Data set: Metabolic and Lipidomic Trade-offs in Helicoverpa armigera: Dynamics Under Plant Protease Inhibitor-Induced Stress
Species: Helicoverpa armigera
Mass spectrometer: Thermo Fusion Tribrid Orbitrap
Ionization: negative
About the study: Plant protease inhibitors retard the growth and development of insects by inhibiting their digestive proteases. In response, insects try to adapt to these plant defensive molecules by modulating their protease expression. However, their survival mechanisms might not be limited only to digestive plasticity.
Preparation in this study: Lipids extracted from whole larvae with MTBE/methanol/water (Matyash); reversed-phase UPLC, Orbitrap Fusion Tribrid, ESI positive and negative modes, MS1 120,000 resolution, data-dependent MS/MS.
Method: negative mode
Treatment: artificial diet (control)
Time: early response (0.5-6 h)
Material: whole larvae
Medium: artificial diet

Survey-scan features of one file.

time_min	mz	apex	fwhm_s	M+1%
12.46	790.545	1.3e4	14	-
12.46	809.616	1.3e4	11	-
12.46	609.512	1.2e4	14	-
12.46	992.584	1.2e4	41	-
12.46	902.746	9.8e3	7	-
12.46	628.526	9.1e3	7	-
12.49	626.529	3.0e4	11	-
12.49	784.587	2.5e4	20	-
12.49	948.515	2.2e4	39	-
12.49	835.629	1.2e4	7	-
12.52	814.532	1.5e4	12	-
12.52	629.492	1.4e4	7	-
12.52	882.586	1.2e4	20	-
12.52	840.610	9.9e3	50	-
12.52	527.338	9.7e3	11	-
12.55	1026.526	6.0e4	11	49
12.55	912.597	5.2e4	20	53
12.55	467.447	4.6e4	9	32
12.55	866.552	3.8e4	12	60
12.55	665.537	3.4e4	14	-
12.55	563.505	2.7e4	18	-
12.55	934.539	2.0e4	14	48
12.55	957.614	9.7e3	7	-
12.58	1094.515	2.7e4	16	-
12.58	655.509	2.0e4	14	57
12.58	1162.503	1.4e4	12	-
12.58	1016.499	1.3e4	14	-
12.61	646.556	8.7e4	14	47
12.61	840.574	4.9e4	14	-
12.61	828.658	2.5e4	14	70
12.61	610.578	2.4e4	14	-
12.61	725.575	2.2e4	16	28
12.61	616.545	1.9e4	14	46
12.61	980.585	1.7e4	18	-
12.63	700.611	9.1e4	14	49
12.63	670.556	7.7e4	16	48
12.63	960.554	6.5e4	32	-
12.63	846.667	6.0e4	12	53
12.63	702.582	4.3e4	12	44
12.63	1190.771	1.7e4	23	-
12.63	611.581	1.6e4	12	-
12.63	1097.532	1.0e4	29	-
12.63	690.582	1.0e4	11	-
12.63	884.536	1.0e4	16	-
12.66	748.573	5.6e4	14	40
12.66	889.627	3.3e4	21	-
12.66	634.579	2.9e4	12	41
12.66	1029.545	1.8e4	38	-
12.66	975.752	1.6e4	25	-
12.66	649.556	1.6e4	11	-
12.66	723.525	1.0e4	7	-
12.69	976.738	7.4e4	16	59
12.69	658.556	5.3e4	16	44
12.69	814.551	4.1e4	29	48
12.69	908.563	1.6e4	18	-
12.69	744.610	1.2e4	25	-
12.69	673.556	1.1e4	7	-
12.72	1002.754	8.0e4	16	57
12.72	780.593	6.3e4	14	45
12.72	901.627	5.0e4	20	61
12.72	961.558	3.4e4	32	-
12.72	942.567	3.0e4	18	-
12.72	736.572	3.0e4	12	-
12.72	1189.763	2.2e4	63	-
12.72	882.539	1.7e4	14	-
12.72	622.578	1.6e4	14	-
12.72	451.453	1.5e4	9	-
12.72	969.615	1.5e4	20	-
12.72	955.726	1.3e4	34	60
12.72	724.530	9.6e3	13	-
12.75	874.580	6.0e4	20	44
12.75	1028.541	3.7e4	34	-
12.75	706.562	3.5e4	14	48
12.75	1070.742	1.1e4	13	-
12.75	208.152	1.0e4	14	-
12.75	720.481	9.0e3	9	-
12.78	768.592	8.3e4	13	44
12.78	744.593	4.1e4	14	48
12.78	981.614	2.6e4	18	65
12.78	866.590	2.5e4	13	56
12.78	1096.528	2.1e4	39	-
12.78	836.578	1.6e4	9	50
12.78	801.521	1.4e4	18	59
12.78	832.548	1.4e4	18	-
12.78	1049.602	1.1e4	14	61
12.78	710.595	1.1e4	14	-
12.78	1010.554	1.1e4	16	-
12.78	950.527	1.0e4	32	-
12.81	822.581	7.2e4	14	53
12.81	913.627	7.0e4	16	47
12.81	527.448	6.4e4	13	44
12.81	1104.558	6.0e4	31	52
12.81	890.569	3.9e4	18	76
12.81	884.601	3.4e4	20	-
12.81	743.606	2.5e4	34	-
12.81	1026.542	2.0e4	18	52
12.81	970.618	1.0e4	13	-
12.84	793.601	5.2e4	18	-
12.84	861.588	3.2e4	22	67
12.84	1172.545	3.0e4	34	48
12.84	958.556	2.3e4	18	59
12.84	1094.530	1.6e4	31	-
12.84	997.563	1.4e4	18	-
12.84	943.570	1.2e4	16	-
12.87	630.561	7.6e4	14	40
12.87	1007.592	6.0e4	22	-
12.87	660.571	3.5e4	14	47
12.87	708.577	2.7e4	13	44
12.87	929.576	1.9e4	22	57
12.87	1076.582	1.7e4	23	-
12.87	883.616	1.4e4	27	-
12.87	786.602	1.2e4	14	-
12.87	624.593	1.1e4	11	-
12.87	706.600	1.1e4	7	-
12.87	704.598	9.8e3	11	-
12.87	952.587	9.6e3	25	77
12.90	714.627	8.9e4	14	41
12.90	815.629	8.4e4	20	39
12.90	694.600	4.0e4	14	50
12.90	770.608	3.9e4	14	44
12.90	738.587	1.9e4	14	62
12.90	817.578	1.8e4	16	64
12.90	795.598	1.6e4	23	47
12.90	985.573	9.6e3	34	-
12.93	794.615	7.5e4	13	54
12.93	952.628	1.8e4	18	-
12.93	824.617	1.4e4	25	64
12.93	1026.526	1.0e4	13	-
12.96	672.571	8.9e4	16	50
12.96	680.619	5.0e4	14	-
12.96	1008.595	3.5e4	22	-
12.96	1075.579	3.4e4	23	-
12.96	641.537	3.0e4	11	43
12.96	952.738	2.9e4	13	53
12.96	849.599	2.5e4	34	-
12.96	642.560	2.2e4	14	49
12.96	1143.566	1.8e4	29	52
12.96	1164.516	1.4e4	43	-
12.96	1065.550	9.6e3	23	-
12.96	221.155	9.1e3	23	-
12.99	978.753	8.3e4	14	62
12.99	835.655	6.9e4	16	47
12.99	1062.586	4.3e4	23	57
12.99	931.725	3.8e4	14	50
12.99	724.611	2.6e4	16	52
12.99	848.596	2.4e4	23	-
12.99	903.642	1.6e4	18	61
12.99	812.618	1.3e4	9	-
13.02	826.594	8.3e4	14	52
13.02	994.598	6.5e4	23	63
13.02	1004.769	4.9e4	16	74
13.02	894.581	3.4e4	18	50
13.02	1130.573	2.4e4	24	68
13.02	962.568	2.1e4	20	58
13.02	916.584	1.9e4	23	67
13.02	1030.554	1.4e4	32	-
13.02	986.569	1.4e4	22	68
13.02	857.609	1.2e4	24	-
13.02	1052.555	1.0e4	25	75
13.02	1046.741	9.6e3	13	-
13.02	921.696	9.2e3	20	-
13.05	850.594	5.0e4	16	48
13.05	918.582	2.4e4	18	51
13.05	947.714	1.7e4	45	-
13.05	296.231	9.3e3	119	-
13.08	873.628	5.9e4	33	48
13.08	1198.560	1.1e4	27	-
13.11	696.616	7.8e4	27	48
13.11	708.615	5.3e4	14	47
13.11	752.602	3.7e4	13	48
13.11	686.587	1.6e4	16	49
13.11	796.625	1.5e4	27	-
13.11	863.605	1.2e4	22	-
13.11	745.633	1.2e4	24	-
13.11	682.634	1.1e4	11	-
13.14	915.642	6.4e4	16	49
13.14	800.618	4.5e4	13	-
13.14	698.632	3.6e4	22	54
13.14	941.615	2.8e4	33	56
13.14	785.627	2.8e4	13	33
13.14	644.576	2.6e4	13	45
13.14	701.605	2.3e4	22	-
13.14	1051.617	1.8e4	16	65
13.14	1009.603	1.7e4	31	-
13.14	725.650	1.2e4	7	-
13.14	678.605	1.1e4	11	-
13.14	868.605	9.6e3	9	-
13.17	718.613	4.1e4	13	42
13.17	730.613	3.5e4	13	58
13.17	983.629	3.3e4	16	57
13.17	984.571	1.6e4	25	-
13.17	780.581	1.4e4	11	69
13.17	698.586	1.2e4	9	-
13.17	1119.605	1.2e4	18	-
13.17	1077.591	1.1e4	29	-
13.17	739.610	1.1e4	9	-
13.17	734.592	1.1e4	7	-
13.17	910.616	9.7e3	40	-
13.20	656.575	5.7e4	11	54
13.20	852.609	1.4e4	15	-
13.20	837.626	9.3e3	16	-
13.23	826.634	5.8e4	13	53
13.23	914.610	2.6e4	22	47
13.23	765.625	2.4e4	11	61
13.23	949.729	2.3e4	34	-
13.23	886.634	2.2e4	20	-
13.23	894.620	1.7e4	11	-
13.23	820.607	1.4e4	27	-
13.23	948.716	1.4e4	25	-
13.23	859.653	1.3e4	18	-
13.23	829.551	9.2e3	15	-
13.26	768.673	3.1e4	11	49
13.30	953.620	1.7e4	24	67
13.30	833.383	1.0e4	7	-
13.33	961.771	8.1e4	16	72
13.33	935.756	6.5e4	15	68
13.33	658.591	4.5e4	11	45
13.33	309.171	4.1e4	127	21
13.33	738.662	3.9e4	15	52
13.33	950.731	2.1e4	20	80
13.33	732.628	1.4e4	11	-
13.33	1021.606	1.2e4	20	64
13.33	982.596	1.0e4	25	-
13.33	821.612	1.0e4	15	-
13.36	712.647	7.9e4	15	49
13.36	754.657	6.5e4	13	55
13.36	680.620	5.6e4	12	48
13.36	897.631	4.7e4	16	52
13.36	742.658	4.6e4	13	51
13.36	980.768	3.3e4	16	74
13.36	700.602	3.1e4	22	-
13.36	1006.784	2.3e4	18	72
13.36	744.628	1.8e4	15	-
13.36	923.712	1.8e4	18	74
13.36	339.200	1.6e4	117	-
13.36	491.360	1.6e4	121	-
13.36	702.618	1.4e4	16	-
13.36	736.607	1.1e4	9	-
13.39	965.619	2.0e4	18	57
13.39	659.539	1.7e4	7	45
13.39	738.508	1.1e4	56	-
13.42	849.671	6.3e4	18	60
13.42	928.835	2.1e4	36	-
13.42	236.105	1.9e4	119	-
13.42	917.657	1.7e4	16	62
13.42	446.906	1.6e4	73	-
13.42	473.283	1.4e4	79	-
13.42	1033.606	1.4e4	16	-
13.42	669.568	1.1e4	14	-
13.42	456.105	9.2e3	79	-
13.45	782.688	3.4e4	12	57
13.45	379.268	2.7e4	85	21
13.45	739.641	1.3e4	12	-
13.45	851.615	1.1e4	36	-
13.45	310.931	1.1e4	85	-
13.45	1101.594	1.1e4	16	-
13.48	536.884	2.7e4	68	-
13.48	784.633	1.1e4	14	-
13.51	819.660	5.2e4	18	54
13.51	682.636	2.9e4	14	43
13.51	468.897	2.6e4	75	-
13.51	311.169	1.4e4	106	-
13.51	887.648	1.3e4	20	64
13.54	756.673	4.6e4	12	56
13.54	724.646	3.0e4	25	42
13.54	523.089	2.2e4	79	-
13.54	388.118	2.0e4	80	-
13.54	752.678	1.5e4	12	51
13.54	810.639	1.4e4	12	-
13.54	405.203	1.4e4	61	-
13.54	526.855	1.3e4	64	-
13.54	746.644	1.2e4	14	42
13.54	662.830	1.1e4	50	-
13.54	873.670	1.1e4	18	-
13.54	650.869	9.8e3	34	-
13.56	514.893	1.8e4	68	-
13.56	828.649	1.5e4	11	-
13.56	594.843	1.1e4	56	-
13.56	727.666	1.0e4	21	-
13.59	694.636	6.5e4	12	48
13.59	523.510	3.7e4	12	34
13.59	767.641	1.7e4	12	46
13.59	861.670	1.5e4	16	55
13.59	628.796	1.3e4	28	-
13.62	455.102	4.6e4	85	-
13.62	537.900	3.1e4	64	-
13.62	774.799	1.9e4	21	-
13.62	672.859	1.8e4	32	-
13.62	872.640	1.8e4	21	-
13.62	527.871	1.7e4	61	-
13.62	785.646	1.4e4	11	-
13.62	986.793	1.4e4	27	-
13.62	458.868	1.3e4	61	-
13.62	582.881	1.3e4	76	-
13.62	740.847	1.2e4	41	-
13.62	626.799	1.2e4	23	-
13.62	908.777	1.1e4	23	-
13.65	782.831	6.1e4	34	13
13.65	636.828	4.9e4	28	11
13.65	341.109	4.1e4	121	-
13.65	850.818	4.1e4	34	17
13.65	860.847	4.0e4	36	20
13.65	469.913	3.4e4	66	-
13.65	772.802	2.9e4	23	-
13.65	605.888	2.5e4	54	-
13.65	726.663	2.0e4	16	-
13.65	840.790	2.0e4	25	-
13.65	918.806	1.8e4	34	-
13.65	325.184	1.3e4	102	-
13.65	996.822	1.2e4	16	-
13.65	595.859	1.2e4	53	-
13.65	663.847	1.2e4	36	-
13.65	694.786	1.2e4	20	-
13.65	591.077	1.2e4	75	-
13.65	312.973	1.1e4	104	-
13.65	964.788	9.7e3	23	-
13.65	910.774	9.0e3	21	-
13.65	1008.799	9.0e3	10	-
13.68	714.844	9.1e4	34	12
13.68	792.860	6.8e4	37	-
13.68	899.647	4.8e4	20	55
13.68	377.273	4.3e4	111	-
13.68	706.812	2.5e4	23	-
13.68	604.872	2.1e4	66	-
13.68	818.628	2.1e4	22	57
13.68	377.085	1.5e4	71	-
13.68	490.824	1.4e4	46	-
13.68	298.247	1.2e4	112	-
13.68	850.610	1.1e4	18	-
13.68	824.545	1.0e4	18	-
13.68	696.783	9.5e3	31	-
13.68	530.946	9.5e3	55	-
13.71	696.652	4.4e4	12	48
13.71	770.688	2.1e4	10	47
13.71	1064.601	2.1e4	23	67
13.71	967.634	1.9e4	24	67
13.71	997.617	1.9e4	22	-
13.71	766.693	1.8e4	13	66
13.71	459.884	1.6e4	64	-
13.71	1035.621	1.5e4	18	56
13.71	1103.609	1.2e4	18	-
13.71	496.949	9.6e3	62	-
13.74	740.678	2.8e4	18	55
13.74	1132.587	1.4e4	22	-
13.74	332.922	1.3e4	73	-
13.80	996.613	2.7e4	23	-
13.80	708.651	2.0e4	16	52
13.80	439.888	1.1e4	70	-
13.82	928.626	5.7e4	25	58
13.82	429.150	1.5e4	73	-
13.85	835.626	1.8e4	25	32
13.85	755.677	1.1e4	9	-
13.87	794.622	6.1e4	11	55
13.87	268.983	9.5e3	112	-
13.90	784.704	2.3e4	11	63
13.90	710.667	2.1e4	10	45
13.90	590.902	1.8e4	68	-
13.90	378.918	1.8e4	82	-
13.90	752.678	1.4e4	12	52
13.90	265.148	1.3e4	109	-
13.90	980.618	1.2e4	14	55
13.90	908.776	9.5e3	12	-
13.93	844.644	6.6e4	24	46
13.93	580.865	5.8e4	64	10
13.93	704.815	4.8e4	13	-
13.93	502.849	4.6e4	57	-
13.93	434.862	4.3e4	59	-
13.93	648.853	4.1e4	52	11
13.93	754.693	1.9e4	11	42
13.93	409.311	1.8e4	82	36
13.93	558.811	1.7e4	18	-
13.93	673.875	1.5e4	13	-
13.93	318.952	1.4e4	74	-
13.93	422.836	1.4e4	55	-
13.93	842.786	1.3e4	9	-
13.93	658.890	1.1e4	55	-
13.93	378.276	1.0e4	100	-
13.96	722.667	2.9e4	12	55
13.96	511.885	1.8e4	66	-
13.96	341.146	1.7e4	93	-
13.96	912.631	1.7e4	23	60
13.96	307.922	1.0e4	57	-
13.99	955.645	2.0e4	22	36
13.99	249.964	1.7e4	63	-
13.99	1022.629	1.6e4	25	60
13.99	720.585	1.6e4	8	43
13.99	901.662	1.4e4	23	58
13.99	375.910	1.2e4	60	-
13.99	875.685	9.8e3	21	62
14.02	833.676	4.7e4	19	53
14.02	912.670	9.3e3	23	-
14.02	360.974	9.3e3	62	-
14.04	1090.616	1.0e4	21	60
14.07	954.641	2.8e4	26	-
14.07	794.724	1.2e4	11	-
14.08	768.709	2.3e4	14	49
14.11	724.683	2.3e4	13	52
14.11	737.686	1.0e4	9	-
14.12	308.916	6.5e4	64	-
14.12	454.927	2.2e4	68	-
